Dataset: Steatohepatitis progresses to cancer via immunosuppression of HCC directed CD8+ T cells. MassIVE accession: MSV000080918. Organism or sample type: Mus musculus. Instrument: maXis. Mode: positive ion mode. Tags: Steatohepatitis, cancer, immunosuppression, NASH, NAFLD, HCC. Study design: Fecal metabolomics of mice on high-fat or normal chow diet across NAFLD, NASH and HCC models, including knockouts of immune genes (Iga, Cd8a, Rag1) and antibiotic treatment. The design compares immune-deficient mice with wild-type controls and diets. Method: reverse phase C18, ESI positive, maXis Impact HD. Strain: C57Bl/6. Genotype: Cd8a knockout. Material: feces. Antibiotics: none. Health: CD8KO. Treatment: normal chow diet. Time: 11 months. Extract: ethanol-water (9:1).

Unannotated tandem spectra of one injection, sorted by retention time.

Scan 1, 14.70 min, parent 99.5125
(74.939, 62)|(79.016, 62)|(87.003, 743)|(88.003, 437)|(89.000, 57)|
(90.951, 53)|(92.946, 69)|(96.009, 328)|(97.009, 999)|(97.030, 48)|
(98.007, 225)

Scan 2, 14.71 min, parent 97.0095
(77.999, 601)|(85.005, 127)|(87.004, 999)|(88.001, 330)|(89.935, 195)|
(90.945, 212)|(94.015, 237)

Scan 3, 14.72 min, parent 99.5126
(77.999, 56)|(78.998, 55)|(87.004, 990)|(88.004, 420)|(90.946, 52)|
(96.009, 848)|(97.009, 999)|(98.007, 143)

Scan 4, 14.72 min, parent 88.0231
(77.995, 999)|(79.018, 304)|(86.006, 724)

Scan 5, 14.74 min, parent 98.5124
(77.990, 48)|(86.005, 89)|(87.005, 999)|(88.004, 251)|(88.024, 100)|
(89.004, 62)|(90.012, 80)|(90.047, 59)|(90.948, 111)|(91.009, 60)|
(95.012, 54)|(96.010, 649)|(97.009, 404)

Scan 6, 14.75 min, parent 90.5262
(77.998, 58)|(79.019, 45)|(87.004, 999)|(88.004, 333)|(88.023, 293)

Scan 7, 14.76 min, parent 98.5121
(78.999, 107)|(79.997, 186)|(87.005, 595)|(87.988, 130)|(88.003, 469)|
(90.946, 98)|(95.008, 116)|(96.009, 999)|(97.012, 418)

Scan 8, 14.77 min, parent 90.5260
(77.008, 58)|(79.017, 100)|(84.921, 51)|(87.003, 999)|(88.008, 131)|
(88.023, 180)

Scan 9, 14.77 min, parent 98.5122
(77.996, 139)|(83.048, 47)|(86.004, 94)|(87.004, 681)|(88.004, 130)|
(88.022, 72)|(95.010, 72)|(96.009, 999)|(97.009, 249)

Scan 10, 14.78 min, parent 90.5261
(78.003, 63)|(87.004, 999)|(88.003, 82)|(88.022, 297)|(89.003, 84)

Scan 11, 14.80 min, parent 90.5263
(79.019, 82)|(87.003, 999)|(88.025, 69)

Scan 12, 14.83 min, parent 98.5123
(76.892, 43)|(77.998, 110)|(86.006, 62)|(87.004, 999)|(88.025, 44)|
(90.948, 50)|(95.010, 58)|(96.010, 929)|(97.011, 80)

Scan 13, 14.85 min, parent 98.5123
(77.997, 49)|(86.004, 78)|(87.004, 999)|(90.947, 90)|(95.014, 74)|
(96.010, 837)|(97.009, 96)

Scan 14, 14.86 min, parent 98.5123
(86.004, 59)|(87.004, 999)|(90.949, 57)|(95.012, 46)|(96.009, 811)

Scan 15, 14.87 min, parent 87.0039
(77.993, 218)|(84.016, 999)|(87.002, 666)

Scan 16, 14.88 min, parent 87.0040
(84.016, 999)

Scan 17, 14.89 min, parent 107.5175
(75.010, 106)|(82.981, 121)|(84.015, 268)|(86.006, 241)|(86.985, 136)|
(87.005, 226)|(88.951, 49)|(93.021, 999)|(95.010, 87)|(96.005, 155)|
(96.071, 45)|(97.954, 79)|(99.015, 72)|(104.031, 98)|(105.035, 170)

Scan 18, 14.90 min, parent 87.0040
(84.015, 999)|(87.003, 583)

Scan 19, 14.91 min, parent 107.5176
(75.011, 248)|(84.016, 100)|(84.930, 100)|(86.005, 237)|(87.006, 259)|
(89.005, 55)|(93.021, 999)|(94.012, 126)|(95.010, 303)|(96.009, 137)|
(97.953, 81)|(104.017, 222)|(105.032, 111)

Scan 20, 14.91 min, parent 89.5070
(77.998, 151)|(86.006, 86)|(87.004, 999)

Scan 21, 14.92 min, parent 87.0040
(76.999, 384)|(82.970, 461)|(84.013, 999)|(87.004, 519)

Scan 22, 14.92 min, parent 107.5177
(84.015, 413)|(86.007, 376)|(87.019, 206)|(92.947, 78)|(93.020, 999)|
(95.014, 103)|(97.952, 95)|(98.954, 78)|(102.026, 272)|(103.026, 111)|
(105.030, 124)

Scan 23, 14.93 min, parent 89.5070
(77.999, 45)|(86.006, 98)|(87.004, 999)

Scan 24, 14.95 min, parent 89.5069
(86.006, 162)|(87.004, 999)

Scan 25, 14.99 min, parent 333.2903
(147.005, 389)|(161.013, 519)|(168.927, 519)|(177.992, 753)|(200.880, 415)|
(210.900, 454)|(213.934, 519)|(236.893, 428)|(238.892, 558)|(246.910, 402)|
(247.930, 480)|(254.883, 402)|(278.739, 467)|(308.898, 726)|(312.919, 467)|
(331.049, 402)|(331.219, 454)|(331.264, 999)

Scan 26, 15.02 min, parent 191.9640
(80.064, 84)|(90.905, 129)|(101.947, 82)|(103.955, 103)|(115.984, 82)|
(116.962, 145)|(125.963, 87)|(133.927, 84)|(139.987, 129)|(146.975, 150)|
(148.990, 360)|(149.944, 82)|(150.971, 237)|(164.986, 999)|(165.058, 92)|
(167.979, 113)|(188.927, 100)|(188.991, 82)
